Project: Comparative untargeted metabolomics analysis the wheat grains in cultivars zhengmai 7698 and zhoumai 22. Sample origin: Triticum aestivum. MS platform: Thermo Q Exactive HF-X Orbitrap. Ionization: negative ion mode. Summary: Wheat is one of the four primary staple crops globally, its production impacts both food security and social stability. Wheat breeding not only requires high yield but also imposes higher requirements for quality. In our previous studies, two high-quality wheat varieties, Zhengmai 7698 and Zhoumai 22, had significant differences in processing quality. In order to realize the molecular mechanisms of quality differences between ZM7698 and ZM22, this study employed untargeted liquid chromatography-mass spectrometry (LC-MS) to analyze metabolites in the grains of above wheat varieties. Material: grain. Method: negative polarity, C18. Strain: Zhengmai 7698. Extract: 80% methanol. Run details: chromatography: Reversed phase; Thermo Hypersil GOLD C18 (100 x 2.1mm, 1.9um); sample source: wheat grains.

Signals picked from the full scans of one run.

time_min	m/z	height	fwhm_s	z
1.28	169.9853	2.3e6	5	-
1.28	318.7673	2.3e6	2	-
1.28	393.7813	2.2e6	2	-
1.28	169.0192	2.2e6	2	-
1.28	111.0189	2.1e6	3	-
1.28	406.9921	2.1e6	4	-
1.28	391.7841	2.0e6	2	-
1.28	245.0339	1.9e6	3	-
1.28	696.9584	1.8e6	2	-
1.28	302.0400	1.6e6	3	-
1.28	414.8441	1.5e6	2	-
1.28	244.8348	1.4e6	2	-
1.28	209.0807	1.4e6	2	-
1.28	510.9739	1.3e6	2	-
1.28	194.0665	1.2e6	4	-
1.28	221.5329	1.2e6	3	-
1.29	513.0187	8.0e6	3	-
1.29	205.9624	7.4e6	3	-
1.29	158.8459	4.5e6	2	-
1.29	153.8677	4.4e6	2	-
1.29	586.9517	3.4e6	2	-
1.29	515.0160	3.1e6	3	-
1.29	287.9813	2.7e6	3	-
1.29	207.9596	2.6e6	3	-
1.29	155.8648	2.5e6	2	-
1.29	303.0238	2.2e6	3	-
1.29	267.9631	2.0e6	3	-
1.29	586.0358	1.9e6	2	-
1.29	134.8640	1.8e6	2	-
1.29	189.9883	1.7e6	3	-
1.29	162.0400	1.6e6	3	-
1.29	793.1355	1.3e6	4	-
1.29	435.0441	1.3e6	3	-
1.29	227.9446	1.3e6	3	-
1.29	133.0263	1.1e6	3	-
1.30	193.8151	6.5e6	3	-
1.30	560.1501	4.4e6	5	-
1.30	172.8986	4.4e6	4	-
1.30	220.0321	4.2e6	3	-
1.30	710.1193	2.9e6	2	-
1.30	318.9757	2.7e6	3	-
1.30	207.8363	2.6e6	3	-
1.30	132.8668	2.5e6	3	-
1.30	196.8109	2.5e6	2	-
1.30	441.9348	2.4e6	2	-
1.30	439.9378	2.4e6	3	-
1.30	205.8393	2.3e6	3	-
1.30	495.0082	2.1e6	4	-
1.30	232.9023	2.0e6	3	-
1.30	657.0614	1.9e6	3	-
1.30	634.0852	1.8e6	2	-
1.30	575.0189	1.5e6	2	-
1.30	140.0107	1.5e6	3	-
1.30	261.0290	1.4e6	3	-
1.30	378.9973	1.3e6	2	-
1.30	122.9841	1.3e6	4	-
1.30	203.7987	1.3e6	2	-
1.30	127.0502	1.2e6	3	-
1.30	229.0229	1.2e6	2	-
1.30	178.0714	1.2e6	2	-
1.30	320.9718	1.2e6	3	-
1.31	271.1037	8.1e6	4	1
1.31	261.0381	7.8e6	4	1
1.31	231.0274	5.1e6	4	-
1.31	124.0063	4.8e6	4	-
1.31	389.1331	4.6e6	2	-
1.31	283.0672	4.6e6	4	-
1.31	257.9345	4.5e6	2	-
1.31	228.0639	3.9e6	4	-
1.31	255.0720	3.7e6	3	-
1.31	184.0012	3.7e6	2	-
1.31	708.1219	3.6e6	3	-
1.31	366.0048	3.5e6	3	-
1.31	368.0022	2.9e6	3	-
1.31	307.1147	2.4e6	3	-
1.31	269.0880	2.4e6	4	-
1.31	280.0357	2.1e6	3	-
1.31	259.9319	2.0e6	2	-
1.31	213.0166	2.0e6	3	-
1.31	268.9839	1.6e6	2	-
1.31	316.0127	1.5e6	2	-
1.31	562.1466	1.5e6	4	-
1.31	249.0560	1.5e6	2	-
1.31	558.1683	1.5e6	3	-
1.31	176.0422	1.2e6	2	-
1.31	418.1121	1.2e6	2	-
1.31	116.9274	1.1e6	4	-
1.32	219.9781	6.3e6	2	-
1.32	171.0056	5.7e6	3	-
1.32	403.1488	4.8e6	2	-
1.32	279.0486	4.7e6	2	-
1.32	300.0491	4.5e6	3	-
1.32	247.0589	4.5e6	3	-
1.32	211.0820	4.2e6	3	-
1.32	124.9903	4.2e6	3	-
1.32	381.0990	4.0e6	3	-
1.32	175.0465	3.8e6	2	-
1.32	367.0651	3.2e6	2	-
1.32	132.9452	3.2e6	4	-
1.32	313.1254	2.8e6	3	-
1.32	154.9273	2.3e6	3	-
1.32	243.0275	2.0e6	4	-
1.32	174.0450	2.0e6	2	-
1.32	273.0382	1.9e6	5	-
1.32	258.0384	1.7e6	3	-
1.32	696.1896	1.6e6	2	-
1.32	110.9841	1.6e6	2	-
1.32	202.0828	1.3e6	2	-
1.32	170.9961	1.2e6	2	-
1.32	176.9353	1.2e6	2	-
1.32	259.0136	1.1e6	4	-
1.33	338.0666	7.9e6	2	-
1.33	228.0545	7.1e6	2	-
1.33	271.0494	6.8e6	3	-
1.33	495.1124	5.7e6	4	-
1.33	220.0225	4.6e6	2	-
1.33	154.0445	4.2e6	2	-
1.33	118.0498	4.1e6	4	-
1.33	163.0604	3.7e6	5	-
1.33	343.1246	3.6e6	3	-
1.33	182.9963	2.2e6	3	-
1.33	176.0557	1.9e6	2	-
1.33	325.0779	1.7e6	4	-
1.33	179.0191	1.5e6	2	-
1.33	260.0889	1.5e6	4	-
1.33	335.0753	1.2e6	3	-
1.33	556.1651	3.8e6	4	-
1.33	111.0082	3.0e6	4	-
1.33	517.1643	2.9e6	2	-
1.33	453.1016	2.8e6	3	-
1.33	623.1051	2.6e6	3	-
1.33	114.0297	2.4e6	5	-
1.33	256.0594	1.9e6	5	-
1.34	415.1458	8.1e6	12	1
1.34	537.1677	8.0e6	2	1
1.34	474.1469	7.6e6	3	-
1.34	998.3353	6.9e6	2	-
1.34	1025.2960	5.7e6	7	1
1.34	1160.3854	5.6e6	3	-
1.34	806.2712	4.8e6	7	1
1.34	679.2169	4.0e6	6	-
1.34	657.1654	3.6e6	3	-
1.34	699.2208	3.5e6	4	-
1.34	437.0971	3.5e6	4	-
1.34	587.1594	3.4e6	2	-
1.34	379.0540	3.4e6	5	-
1.34	599.1498	3.4e6	2	-
1.34	644.2183	3.3e6	5	-
1.34	1000.3331	3.0e6	3	-
1.34	615.1527	3.0e6	11	-
1.34	349.0906	2.8e6	5	-
1.34	732.2261	2.7e6	8	-
1.34	812.2674	2.6e6	8	-
1.34	460.1678	2.5e6	3	-
1.34	407.0961	2.4e6	4	-
1.34	836.2801	2.3e6	3	-
1.34	134.7844	2.2e6	10	-
1.34	379.2152	2.0e6	7	-
1.35	327.0932	7.9e6	10	-
1.35	499.1526	5.1e6	4	-
1.35	113.0231	4.7e6	4	-
1.35	567.1608	3.4e6	8	-
1.35	499.1713	2.9e6	6	-
1.35	581.1935	2.3e6	5	-
1.35	378.9455	2.1e6	5	-
1.35	372.0939	2.0e6	4	-
1.35	376.7055	1.5e6	4	-
1.36	477.1475	8.0e6	7	-
1.36	337.0779	6.9e6	9	-
1.36	545.2203	2.8e6	10	-
1.36	211.0705	2.4e6	10	-
1.36	382.1361	1.9e6	3	-
1.36	540.9020	1.8e6	4	-
1.36	531.2040	1.7e6	5	-
1.37	221.5454	6.4e6	5	-
1.37	221.0298	3.9e6	8	-
1.37	740.2476	3.6e6	10	-
1.37	578.1943	3.1e6	6	-
1.37	152.9854	2.3e6	10	-
1.37	279.0390	2.1e6	4	-
1.38	295.1033	7.0e6	12	-
1.38	549.1281	6.2e6	9	-
1.38	119.0337	6.0e6	14	-
1.38	688.1721	4.6e6	10	-
1.38	1207.3599	4.2e6	9	-
1.38	411.0604	2.4e6	7	-
1.38	313.1143	2.3e6	10	-
1.38	134.7872	1.8e6	11	-
1.39	272.0889	8.2e6	11	-
1.39	639.1961	7.3e6	11	-
1.39	521.1721	6.6e6	8	1
1.39	491.1615	5.5e6	8	-
1.39	204.0872	4.6e6	6	-
1.39	193.0711	4.4e6	8	-
1.39	285.0649	4.3e6	8	-
1.39	686.2347	4.2e6	9	-
1.39	377.1225	4.1e6	7	-
1.39	539.2017	3.6e6	9	-
1.39	195.0327	3.4e6	8	-
1.39	693.2109	3.1e6	11	-
